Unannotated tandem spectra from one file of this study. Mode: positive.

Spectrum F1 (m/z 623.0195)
m/z 172.1882 : 42; 180.8410 : 43; 195.9631 : 43; 198.9979 : 41; 214.9713 : 72; 238.1546 : 76; 288.9602 : 43; 305.2822 : 40; 349.9791 : 45; 350.9868 : 999; 351.9901 : 49; 457.4774 : 44; 471.0279 : 45; 487.0027 : 464; 555.7792 : 45; 612.7205 : 42; 623.0176 : 166.

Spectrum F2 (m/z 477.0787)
m/z 104.8533 : 470; 113.0933 : 440; 122.0122 : 502; 130.8785 : 526; 142.0055 : 509; 191.8240 : 514; 204.1657 : 543; 206.0881 : 556; 257.8140 : 539; 260.8545 : 504; 265.8473 : 526; 280.8268 : 553; 281.9503 : 482; 285.2320 : 497; 304.2044 : 491; 315.9631 : 508; 331.6923 : 495; 341.7063 : 472; 348.2846 : 568; 349.3080 : 493; 385.3303 : 505; 385.4195 : 575; 388.1185 : 485; 400.0740 : 571; 404.6870 : 559; 451.6783 : 520; 477.0782 : 999.

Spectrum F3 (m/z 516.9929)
m/z 104.1076 : 748; 146.9821 : 354; 311.2574 : 228; 324.6939 : 40; 380.9758 : 63; 457.2313 : 999; 458.2349 : 222.

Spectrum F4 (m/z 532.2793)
m/z 103.1086 : 51; 104.1077 : 634; 108.0263 : 54; 120.1030 : 45; 139.0907 : 53; 158.8805 : 45; 181.2102 : 62; 206.2345 : 53; 228.9248 : 45; 229.2608 : 48; 231.0869 : 47; 280.8824 : 48; 326.2533 : 51; 353.2842 : 50; 384.1505 : 51; 385.0546 : 48; 386.2293 : 53; 398.1227 : 52; 398.2074 : 53; 411.1462 : 51; 462.1103 : 54; 473.2056 : 608; 473.2259 : 80; 505.8585 : 52; 532.2789 : 999.

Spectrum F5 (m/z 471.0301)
m/z 198.9977 : 706; 334.0050 : 44; 335.0130 : 999; 471.0287 : 595.

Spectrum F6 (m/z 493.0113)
m/z 102.1273 : 45; 104.0073 : 54; 180.9873 : 55; 200.9415 : 52; 207.1940 : 54; 219.9717 : 197; 220.0861 : 57; 220.9795 : 805; 253.2907 : 55; 258.1662 : 50; 300.7951 : 58; 325.2278 : 50; 331.3143 : 60; 344.7425 : 50; 356.9949 : 999; 357.9989 : 58; 378.3836 : 50; 401.1797 : 52; 411.2131 : 50; 411.8734 : 48; 441.8799 : 50; 487.5226 : 50; 493.0107 : 579.

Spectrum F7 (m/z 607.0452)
m/z 101.8639 : 42; 102.9276 : 42; 123.0651 : 41; 151.8513 : 40; 163.1411 : 40; 196.0782 : 47; 198.9978 : 618; 238.2704 : 57; 270.7930 : 47; 302.2671 : 44; 307.2819 : 45; 335.0131 : 999; 336.0170 : 55; 352.9271 : 43; 367.6870 : 51; 386.8088 : 41; 406.0376 : 43; 417.8301 : 49; 471.0290 : 579; 472.0317 : 58; 536.5218 : 44; 593.6785 : 43; 594.9602 : 61; 604.5697 : 44; 607.0443 : 903.

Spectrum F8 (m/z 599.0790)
m/z 113.1490 : 52; 114.9854 : 48; 125.1133 : 51; 159.0055 : 254; 173.0210 : 87; 178.8252 : 51; 185.2371 : 55; 217.9650 : 56; 220.1772 : 45; 230.7663 : 61; 233.1481 : 54; 233.8606 : 59; 258.8567 : 45; 264.0045 : 47; 265.8442 : 49; 278.3485 : 46; 284.8803 : 53; 285.1257 : 47; 311.7335 : 56; 318.6913 : 51; 326.0553 : 53; 327.0468 : 365; 380.1872 : 53; 408.0445 : 52; 449.0470 : 283; 461.3954 : 58; 463.0630 : 593; 465.4040 : 51; 599.0787 : 999.

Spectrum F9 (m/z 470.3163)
m/z 197.9900 : 122; 198.9978 : 307; 334.0054 : 104; 335.0132 : 999; 470.3159 : 427.

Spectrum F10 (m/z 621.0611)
m/z 102.1351 : 52; 104.0166 : 57; 105.1292 : 60; 114.9867 : 51; 118.0579 : 53; 119.9246 : 50; 140.8950 : 62; 154.9068 : 54; 198.9977 : 117; 234.7930 : 62; 238.1749 : 102; 260.8497 : 65; 269.1672 : 73; 302.7707 : 58; 326.9101 : 57; 349.0288 : 115; 361.3986 : 58; 369.3927 : 59; 388.6609 : 60; 460.2633 : 53; 468.8060 : 55; 471.0287 : 124; 472.8264 : 58; 474.7049 : 67; 484.9865 : 113; 485.0443 : 351; 491.1372 : 70; 555.0079 : 57; 560.4818 : 56; 590.5127 : 63; 609.1191 : 65; 609.6001 : 55; 621.0598 : 999.

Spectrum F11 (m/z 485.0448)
m/z 111.8588 : 60; 120.9074 : 67; 130.9345 : 55; 166.9417 : 64; 187.0188 : 64; 187.7876 : 58; 198.9980 : 83; 200.9322 : 64; 203.8156 : 61; 204.9441 : 59; 213.0134 : 128; 221.7760 : 66; 251.2326 : 65; 271.3422 : 66; 335.0134 : 247; 337.8461 : 74; 348.9713 : 72; 349.0287 : 418; 355.7696 : 72; 365.0656 : 67; 369.6985 : 65; 393.3202 : 72; 437.4613 : 70; 471.3338 : 65; 485.0444 : 999.

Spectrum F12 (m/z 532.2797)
m/z 103.8832 : 35; 104.1078 : 314; 104.9427 : 34; 113.0615 : 28; 121.0710 : 29; 123.9924 : 28; 124.0466 : 34; 151.8440 : 29; 156.8086 : 30; 156.8916 : 28; 162.9559 : 34; 169.9917 : 26; 172.8988 : 30; 174.0443 : 30; 178.9618 : 34; 191.0609 : 31; 193.7934 : 28; 221.1890 : 29; 222.9466 : 34; 233.1668 : 30; 235.0407 : 34; 256.1317 : 32; 265.8091 : 32; 273.9947 : 38; 314.9145 : 35; 347.3425 : 34; 348.2244 : 37; 415.9341 : 35; 450.7806 : 32; 473.2056 : 265; 473.2263 : 48; 473.7003 : 33; 508.1733 : 38; 516.5787 : 35; 520.3290 : 35; 532.2794 : 999.

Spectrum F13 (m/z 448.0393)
m/z 159.0054 : 999; 176.0080 : 409; 177.0159 : 68; 219.0595 : 41; 295.0207 : 165; 310.9942 : 70; 312.0229 : 279; 313.0311 : 596; 448.0390 : 328.

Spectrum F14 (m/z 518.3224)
m/z 104.1077 : 943; 106.8736 : 41; 117.0898 : 40; 126.9611 : 41; 132.1658 : 42; 146.9822 : 315; 181.0455 : 41; 201.0913 : 41; 206.9757 : 48; 217.0907 : 44; 238.2056 : 49; 269.0329 : 40; 289.2530 : 42; 302.2869 : 49; 307.7596 : 44; 310.8715 : 48; 313.0884 : 41; 313.2732 : 91; 325.3941 : 43; 328.7863 : 50; 333.0316 : 41; 335.9973 : 42; 354.6523 : 44; 356.7421 : 53; 362.0806 : 42; 382.4296 : 51; 391.0967 : 48; 395.2342 : 42; 421.4692 : 49; 431.2708 : 48; 433.2999 : 46; 447.1459 : 58; 459.2471 : 999; 484.8116 : 51; 491.1199 : 67; 518.3202 : 674.

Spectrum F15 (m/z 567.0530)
m/z 114.0605 : 72; 118.9760 : 65; 132.0650 : 57; 133.1290 : 60; 133.1657 : 82; 136.9480 : 72; 138.8253 : 61; 139.9402 : 62; 145.0738 : 60; 153.1043 : 63; 155.0118 : 61; 159.0055 : 76; 166.0905 : 79; 218.2709 : 69; 253.1024 : 73; 281.9567 : 73; 283.3561 : 66; 295.0205 : 393; 319.3076 : 72; 322.9425 : 65; 326.7406 : 74; 334.3689 : 65; 347.2596 : 62; 356.2152 : 68; 389.3890 : 61; 405.8023 : 65; 427.9955 : 77; 430.7010 : 73; 431.0363 : 863; 441.0250 : 71; 472.5303 : 74; 484.0685 : 76; 494.3514 : 68; 567.0523 : 999.

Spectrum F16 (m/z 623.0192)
m/z 213.9638 : 52; 214.9714 : 169; 238.1431 : 58; 260.9072 : 41; 349.9789 : 43; 350.9868 : 999; 414.2189 : 41; 447.8584 : 45; 458.9825 : 41; 487.0026 : 516; 585.3589 : 44; 623.0184 : 395.

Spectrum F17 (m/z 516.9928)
m/z 102.9636 : 55; 104.1076 : 768; 108.9842 : 59; 112.9854 : 70; 137.9785 : 54; 145.8765 : 56; 145.9221 : 57; 146.9820 : 437; 152.0043 : 57; 158.0354 : 53; 169.8074 : 62; 192.1758 : 59; 193.8464 : 53; 200.2382 : 71; 202.8886 : 54; 224.0110 : 60; 230.9455 : 109; 260.1494 : 72; 279.3153 : 61; 311.2573 : 369; 325.7785 : 62; 331.1867 : 62; 336.8800 : 70; 366.2334 : 61; 381.9659 : 60; 386.4327 : 66; 387.1004 : 66; 403.8005 : 68; 403.8540 : 62; 409.0695 : 74; 432.9666 : 59; 444.4604 : 64; 457.2310 : 999; 458.2345 : 126; 474.7424 : 58; 478.8555 : 72.

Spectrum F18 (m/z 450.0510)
m/z 159.0055 : 999; 160.0089 : 65; 176.0082 : 42; 177.0160 : 74; 295.0207 : 127; 313.0312 : 578; 314.0345 : 149; 450.0503 : 292.

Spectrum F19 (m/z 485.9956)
m/z 112.0165 : 56; 140.8685 : 60; 143.8725 : 61; 166.9209 : 58; 174.9796 : 95; 198.9979 : 443; 208.1254 : 59; 213.0134 : 109; 214.9717 : 329; 223.2290 : 59; 228.1289 : 56; 280.7725 : 62; 299.2452 : 63; 300.0713 : 56; 323.7299 : 61; 335.0133 : 91; 335.7135 : 67; 349.0290 : 416; 349.9789 : 77; 350.0323 : 69; 350.9871 : 999; 373.2287 : 80; 378.7753 : 68; 383.8387 : 68; 391.4126 : 89; 392.1453 : 63; 399.6992 : 60; 436.6613 : 72; 444.9735 : 66.

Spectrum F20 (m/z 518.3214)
m/z 104.1077 : 796; 105.1111 : 51; 146.9822 : 244; 313.2734 : 52; 458.2349 : 125; 459.2475 : 999; 518.3209 : 422.

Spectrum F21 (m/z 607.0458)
m/z 142.1575 : 47; 145.0920 : 50; 170.0855 : 50; 173.1891 : 44; 197.2076 : 48; 198.9977 : 335; 202.7967 : 56; 216.1588 : 52; 217.7537 : 55; 226.8756 : 53; 229.0972 : 72; 238.2638 : 63; 238.2667 : 57; 264.2830 : 51; 268.2139 : 51; 291.9679 : 58; 335.0130 : 867; 337.1433 : 65; 355.1803 : 59; 370.8524 : 61; 376.2520 : 49; 411.9472 : 72; 471.0289 : 774; 491.1518 : 68; 543.3145 : 67; 570.4238 : 58; 576.3036 : 70; 596.3264 : 61; 607.0450 : 999.

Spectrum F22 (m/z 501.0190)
m/z 105.0132 : 59; 108.9553 : 71; 116.0548 : 56; 138.0314 : 68; 148.0324 : 58; 151.9299 : 55; 155.8539 : 57; 163.1216 : 62; 176.9055 : 60; 183.8097 : 65; 185.1189 : 68; 198.8315 : 58; 202.0797 : 64; 204.2518 : 65; 214.9715 : 105; 269.8143 : 70; 293.3639 : 71; 328.2137 : 67; 345.9641 : 61; 350.9868 : 367; 365.0024 : 999; 467.8127 : 79; 476.6752 : 64; 483.4817 : 80; 487.9451 : 78; 492.0773 : 71; 501.0178 : 830.

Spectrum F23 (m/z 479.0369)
m/z 110.8968 : 270; 129.9917 : 266; 138.9796 : 237; 139.1439 : 255; 141.8567 : 258; 184.0732 : 295; 190.8146 : 268; 193.2366 : 225; 206.0551 : 999; 219.2293 : 315; 230.2567 : 254; 231.1214 : 285; 231.8258 : 234; 233.9820 : 239; 245.9591 : 282; 255.9672 : 277; 267.9739 : 227; 268.8405 : 280; 270.8144 : 260; 281.0828 : 246; 293.7537 : 303; 303.2665 : 277; 303.3556 : 236; 324.0626 : 241; 346.7199 : 241; 354.9567 : 265; 355.3634 : 262; 356.1897 : 269; 356.3233 : 249; 419.2545 : 299; 438.3492 : 275; 459.1869 : 283; 468.7975 : 272.

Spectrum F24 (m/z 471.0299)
m/z 159.0054 : 43; 198.9977 : 999; 335.0131 : 711; 471.0287 : 315.

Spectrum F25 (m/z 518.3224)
m/z 102.8609 : 44; 104.1077 : 163; 108.8423 : 43; 109.1267 : 45; 114.1038 : 44; 121.1517 : 45; 141.9241 : 41; 173.1501 : 41; 181.9436 : 47; 185.0711 : 37; 201.8968 : 35; 219.0545 : 40; 226.9894 : 52; 229.9415 : 43; 239.1610 : 40; 248.2793 : 37; 262.2528 : 54; 266.7644 : 41; 271.9174 : 49; 272.2476 : 37; 288.9170 : 46; 311.2852 : 43; 312.9702 : 41; 347.0216 : 46; 371.2339 : 44; 396.1993 : 42; 414.1757 : 40; 459.2469 : 259; 491.1061 : 44; 494.0724 : 46; 518.3204 : 999.

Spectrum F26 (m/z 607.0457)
m/z 100.0122 : 53; 116.8823 : 54; 139.8373 : 50; 156.1833 : 54; 191.1935 : 61; 195.0934 : 51; 197.9899 : 227; 198.9978 : 422; 209.0943 : 61; 222.1675 : 55; 238.2763 : 74; 255.2628 : 55; 257.1180 : 62; 295.6965 : 63; 312.2173 : 51; 332.6837 : 62; 335.0131 : 999; 351.3635 : 59; 364.9181 : 56; 393.9125 : 60; 394.9085 : 58; 414.2984 : 62; 430.7956 : 61; 470.0210 : 100; 471.0287 : 867; 478.8422 : 57; 483.1754 : 57; 492.8885 : 63; 497.7020 : 52; 511.1765 : 53; 537.4913 : 61; 541.2896 : 62; 547.7149 : 65; 550.6718 : 66; 556.1208 : 58; 607.0450 : 738.

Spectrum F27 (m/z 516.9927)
m/z 104.1076 : 635; 123.1068 : 50; 140.8389 : 61; 146.9820 : 432; 169.0548 : 55; 191.0958 : 57; 199.7603 : 51; 217.8985 : 51; 217.9867 : 47; 225.9212 : 51; 226.9388 : 50; 230.9456 : 53; 254.9266 : 49; 279.0428 : 58; 279.8719 : 54; 307.3621 : 58; 310.1838 : 64; 311.2576 : 250; 318.0222 : 53; 334.1572 : 53; 355.1491 : 49; 366.9604 : 101; 379.8736 : 50; 380.9766 : 108; 415.4699 : 59; 441.5299 : 54; 457.2315 : 999; 458.2350 : 115; 461.3327 : 54; 506.6818 : 62; 516.9921 : 224.

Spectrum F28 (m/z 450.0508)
m/z 128.1025 : 97; 134.0295 : 76; 151.8957 : 88; 158.1094 : 76; 159.0055 : 805; 159.1809 : 91; 160.0089 : 103; 197.1258 : 82; 214.8604 : 84; 225.8786 : 91; 252.8348 : 77; 252.9159 : 77; 268.0390 : 77; 272.3206 : 77; 293.2151 : 86; 295.0208 : 189; 295.2473 : 85; 297.2354 : 83; 306.1673 : 87; 313.0312 : 713; 314.0346 : 151; 345.4070 : 88; 347.2927 : 88; 348.9807 : 84; 382.9396 : 90; 421.3481 : 94; 425.1194 : 79; 432.4189 : 84; 450.0506 : 999.

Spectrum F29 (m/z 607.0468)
m/z 113.0125 : 49; 116.1048 : 49; 117.9766 : 52; 159.0056 : 60; 197.9899 : 50; 198.9978 : 588; 212.2373 : 52; 238.2607 : 75; 249.9746 : 47; 268.8318 : 48; 275.3221 : 55; 308.7436 : 55; 326.9954 : 57; 334.0060 : 49; 335.0132 : 703; 345.0001 : 48; 347.2847 : 59; 372.7155 : 48; 386.4519 : 48; 411.1093 : 49; 449.0323 : 56; 468.2721 : 53; 471.0288 : 440; 489.3778 : 49; 491.1373 : 59; 498.0351 : 54; 506.0767 : 63; 513.3406 : 47; 521.1760 : 53; 553.6378 : 50; 555.7023 : 50; 563.9337 : 63; 564.5773 : 52; 597.3431 : 49; 605.5139 : 52; 607.0450 : 999.

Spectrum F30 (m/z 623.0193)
m/z 147.1382 : 53; 161.2068 : 55; 174.8300 : 64; 219.9080 : 61; 225.9614 : 50; 228.1832 : 54; 230.8961 : 51; 237.9998 : 57; 238.1373 : 68; 264.9696 : 52; 305.2515 : 48; 331.1850 : 60; 334.2209 : 64; 350.9870 : 999; 368.0544 : 53; 373.9253 : 55; 376.1178 : 50; 391.0140 : 53; 454.8646 : 69; 456.0364 : 58; 458.7785 : 50; 487.0028 : 694; 491.1398 : 61; 495.3000 : 52; 570.5385 : 60; 572.3430 : 64; 600.8731 : 64; 617.1674 : 54; 621.2896 : 58; 623.0187 : 686.

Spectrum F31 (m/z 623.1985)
m/z 133.9043 : 58; 134.1039 : 58; 140.0685 : 106; 141.0264 : 67; 144.1145 : 82; 178.8149 : 103; 194.8271 : 66; 194.9921 : 62; 198.9978 : 73; 214.9715 : 437; 230.0673 : 64; 238.1368 : 102; 244.8264 : 63; 254.8646 : 67; 258.1181 : 64; 259.2670 : 63; 298.2405 : 69; 325.9921 : 63; 350.9868 : 999; 358.3321 : 76; 417.1048 : 70; 487.0023 : 428; 503.0042 : 73; 534.5643 : 72; 559.5631 : 84; 559.9844 : 88.

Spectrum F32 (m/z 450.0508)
m/z 106.9333 : 78; 122.1010 : 62; 122.9795 : 66; 130.1581 : 64; 134.9256 : 67; 135.0721 : 77; 142.8213 : 66; 159.0055 : 818; 162.1188 : 67; 164.1884 : 75; 177.1835 : 66; 195.1808 : 75; 203.1424 : 67; 282.1989 : 81; 295.0208 : 286; 299.8145 : 68; 304.0006 : 62; 307.7004 : 74; 309.1615 : 66; 313.0312 : 999; 313.1780 : 74; 314.0346 : 151; 323.3498 : 66; 347.4161 : 68; 358.9032 : 80; 377.8129 : 80; 379.9685 : 65; 388.9702 : 89; 399.8615 : 67; 402.0861 : 70; 402.7455 : 83; 408.6885 : 74; 419.2664 : 72; 445.2907 : 68; 450.0504 : 800.

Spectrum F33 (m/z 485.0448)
m/z 101.0949 : 39; 103.8863 : 37; 106.9039 : 37; 108.0964 : 37; 109.0729 : 41; 132.9710 : 41; 137.0909 : 53; 139.8706 : 43; 156.1573 : 38; 165.1525 : 46; 198.9979 : 550; 213.0134 : 189; 293.2037 : 52; 315.6893 : 45; 334.0051 : 50; 335.0135 : 288; 346.2051 : 42; 349.0289 : 759; 350.0322 : 44; 418.7174 : 47; 428.9274 : 46; 430.7679 : 42; 468.1267 : 39; 485.0449 : 999.

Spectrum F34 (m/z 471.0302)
m/z 197.9900 : 47; 198.9978 : 787; 258.8931 : 41; 303.2184 : 46; 335.0134 : 999; 336.0168 : 83; 471.0291 : 446.

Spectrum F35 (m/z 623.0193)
m/z 112.8721 : 44; 129.1435 : 42; 130.1287 : 40; 205.1433 : 44; 214.9715 : 146; 239.1728 : 40; 269.0465 : 43; 319.2444 : 42; 337.9853 : 40; 344.3954 : 42; 350.9868 : 999; 381.9354 : 42; 453.3896 : 40; 480.3270 : 42; 485.9947 : 53; 487.0024 : 571; 611.7774 : 43; 614.6016 : 46; 623.0182 : 514.

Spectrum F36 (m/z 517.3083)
m/z 100.0468 : 92; 104.1077 : 922; 105.1110 : 89; 140.9063 : 89; 146.9822 : 173; 148.9723 : 93; 151.8325 : 87; 211.9466 : 89; 220.7454 : 92; 244.1980 : 113; 284.0343 : 99; 284.7498 : 89; 285.9740 : 96; 312.1950 : 89; 324.0506 : 91; 328.2066 : 87; 366.9608 : 118; 391.9979 : 97; 392.9687 : 91; 403.2756 : 100; 433.7740 : 95; 457.2316 : 578; 458.2352 : 188; 458.9918 : 95; 459.2476 : 352; 472.2876 : 98; 474.5110 : 90; 491.1271 : 88; 500.3777 : 95; 503.2835 : 96; 517.3085 : 999.

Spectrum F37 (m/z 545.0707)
m/z 100.9967 : 220; 104.1076 : 999; 109.9686 : 196; 117.9987 : 178; 140.0080 : 180; 140.0184 : 228; 148.8466 : 200; 150.1386 : 187; 158.1927 : 224; 160.0736 : 192; 213.2564 : 209; 214.2363 : 209; 247.1216 : 225; 273.0388 : 424; 342.8355 : 197; 356.9000 : 196; 369.0107 : 215; 371.8828 : 199; 380.7246 : 203; 386.1988 : 192; 388.7277 : 222; 403.0217 : 224; 409.1374 : 193; 410.2093 : 199; 410.4623 : 239; 413.4835 : 236; 423.4323 : 204; 425.7778 : 215; 429.6566 : 242; 430.3571 : 219; 448.2985 : 190; 462.3839 : 213; 479.0091 : 217; 485.2624 : 755; 492.1201 : 207; 537.4513 : 213.

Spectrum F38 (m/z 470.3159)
m/z 197.9898 : 95; 198.9977 : 528; 335.0130 : 999; 470.3155 : 478.

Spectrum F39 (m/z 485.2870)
m/z 107.0680 : 67; 124.0153 : 64; 138.0480 : 70; 149.1427 : 70; 159.8400 : 66; 172.1268 : 64; 198.9978 : 999; 213.0132 : 620; 213.9637 : 100; 219.2022 : 69; 235.2435 : 76; 241.0044 : 69; 252.9059 : 64; 253.7377 : 67; 286.8951 : 76; 292.8571 : 69; 335.0132 : 526; 340.8236 : 72; 349.0286 : 363; 354.7346 : 81; 367.8215 : 93; 370.7899 : 67; 442.4389 : 68; 468.3493 : 82; 485.2862 : 330.

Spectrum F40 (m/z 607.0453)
m/z 111.9229 : 28; 119.0244 : 26; 128.0833 : 24; 128.9933 : 26; 133.0650 : 25; 144.0815 : 24; 149.8392 : 29; 158.8223 : 25; 172.0102 : 29; 177.2123 : 24; 180.9390 : 25; 198.9977 : 38; 207.7691 : 26; 209.0659 : 28; 215.7902 : 26; 237.2633 : 29; 238.2656 : 58; 243.9353 : 24; 253.1053 : 27; 282.1877 : 32; 329.0118 : 29; 330.1323 : 31; 335.0129 : 370; 402.7247 : 27; 471.0290 : 331; 471.1873 : 32; 476.2179 : 28; 476.6929 : 27; 496.0243 : 31; 507.8666 : 29; 511.4041 : 28; 529.7364 : 28; 534.6263 : 29; 579.4258 : 28; 589.1075 : 32; 607.0446 : 999.

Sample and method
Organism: Bathymodiolus puteoserpentis
Method: AP-MALDI imaging, DHB matrix, positive mode
Data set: MetaboLights MTBLS805 - GNPS Spatial metabolomics of in situ, host-microbe interactions (On-tissue MALDI imaging MS/MS assay)
